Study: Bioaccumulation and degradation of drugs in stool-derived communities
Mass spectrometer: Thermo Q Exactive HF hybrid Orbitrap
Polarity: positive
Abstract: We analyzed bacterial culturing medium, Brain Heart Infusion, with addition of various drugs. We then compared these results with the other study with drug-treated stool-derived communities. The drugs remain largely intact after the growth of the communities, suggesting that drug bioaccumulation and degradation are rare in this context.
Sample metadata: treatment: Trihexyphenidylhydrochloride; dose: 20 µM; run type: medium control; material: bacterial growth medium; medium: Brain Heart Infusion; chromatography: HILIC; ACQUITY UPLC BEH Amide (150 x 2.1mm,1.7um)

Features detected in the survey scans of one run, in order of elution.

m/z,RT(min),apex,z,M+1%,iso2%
223.1442,0.42,6.4e5,-,-,-
208.0969,0.42,6.4e5,-,-,-
315.1920,0.42,6.3e5,-,-,-
261.1235,0.42,5.7e5,-,-,-
83.0608,0.42,5.5e5,-,-,-
174.0914,0.42,5.2e5,-,-,-
191.1179,0.42,5.0e5,-,-,-
183.0293,0.42,4.9e5,-,-,-
221.1285,0.42,4.7e5,-,-,-
128.1071,0.42,4.7e5,-,-,-
92.0372,0.42,3.5e5,-,-,-
75.8132,0.43,3.2e6,-,-,-
110.5220,0.43,2.8e6,-,-,-
116.1436,0.43,2.7e6,-,-,-
326.9199,0.43,2.7e6,-,-,-
213.1596,0.43,2.4e6,-,-,-
359.8187,0.43,2.4e6,-,-,-
430.2006,0.43,2.2e6,-,-,-
285.8939,0.43,1.9e6,-,-,-
393.1219,0.43,1.7e6,-,-,-
354.1113,0.43,1.6e6,-,-,-
95.0607,0.43,1.5e6,-,-,-
332.9110,0.43,1.5e6,-,-,-
317.2067,0.43,1.4e6,-,-,-
246.8628,0.43,1.4e6,-,-,-
356.2545,0.43,1.3e6,-,-,-
350.1003,0.43,1.3e6,-,-,-
327.9183,0.43,1.2e6,-,-,-
303.9036,0.43,1.2e6,-,-,-
342.1810,0.43,1.1e6,-,-,-
301.2121,0.43,1.0e6,-,-,-
190.0863,0.43,8.7e5,-,-,-
311.0692,0.43,8.5e5,-,-,-
173.0920,0.43,8.4e5,-,-,-
186.1125,0.43,8.3e5,-,-,-
307.9003,0.43,7.5e5,-,-,-
183.1492,0.43,7.1e5,-,-,-
286.8922,0.43,7.0e5,-,-,-
205.0172,0.43,6.9e5,-,-,-
407.8240,0.43,6.7e5,-,-,-
418.2332,0.43,6.6e5,-,-,-
148.0604,0.43,6.1e5,-,-,-
343.1857,0.43,5.9e5,-,-,-
252.1230,0.43,5.3e5,-,-,-
163.0867,0.43,5.2e5,-,-,-
235.1078,0.43,5.0e5,-,-,-
182.9402,0.43,4.1e5,-,-,-
176.0706,0.43,3.6e5,-,-,-
200.9958,0.44,4.3e6,-,-,-
386.0801,0.44,3.0e6,-,-,-
231.1125,0.44,2.9e6,-,-,-
210.1124,0.44,2.4e6,-,-,-
207.1128,0.44,2.0e6,-,-,-
158.0812,0.44,1.7e6,-,-,-
178.0863,0.44,1.7e6,-,-,-
179.1179,0.44,1.6e6,-,-,-
433.8192,0.44,1.5e6,-,-,-
261.1597,0.44,1.4e6,-,-,-
193.1336,0.44,1.4e6,-,-,-
532.0099,0.44,1.2e6,-,-,-
196.1332,0.44,1.1e6,-,-,-
453.3070,0.44,1.1e6,-,-,-
196.0969,0.44,1.0e6,-,-,-
122.0602,0.44,8.3e5,-,-,-
61.2815,0.44,7.2e5,-,-,-
219.1743,0.44,7.2e5,-,-,-
160.0969,0.44,7.1e5,-,-,-
247.1438,0.44,7.0e5,-,-,-
193.0972,0.44,6.5e5,-,-,-
120.0657,0.44,5.5e5,-,-,-
186.0915,0.44,5.0e5,-,-,-
61.2824,0.44,4.8e5,-,-,-
225.1599,0.44,4.6e5,-,-,-
233.1283,0.44,4.6e5,-,-,-
150.0584,0.44,4.5e5,-,-,-
175.0866,0.44,4.3e5,-,-,-
161.0710,0.44,3.7e5,-,-,-
79.0217,0.44,3.9e6,-,-,-
183.1128,0.44,3.2e6,-,-,-
326.0467,0.44,6.3e5,-,-,-
358.1760,0.44,5.4e5,-,-,-
515.9824,0.44,4.3e5,-,-,-
284.1393,0.45,4.9e6,-,-,-
105.0371,0.45,3.6e6,-,-,-
91.0216,0.45,2.1e6,-,-,-
370.0519,0.45,1.9e6,-,-,-
300.1708,0.45,1.0e6,-,-,-
311.1965,0.45,8.8e5,-,-,-
136.0757,0.45,8.2e5,-,-,-
88.0761,0.45,8.1e5,-,-,-
160.0757,0.45,7.8e5,-,-,-
107.0528,0.45,6.9e5,-,-,-
100.0760,0.45,2.3e6,-,-,-
108.0811,0.45,1.8e6,-,-,-
133.0761,0.45,1.5e6,-,-,-
168.1019,0.45,1.2e6,-,-,-
192.1131,0.45,1.1e6,-,-,-
199.1885,0.45,1.0e6,-,-,-
120.0809,0.45,1.0e6,-,-,-
188.0930,0.45,9.5e5,-,-,-
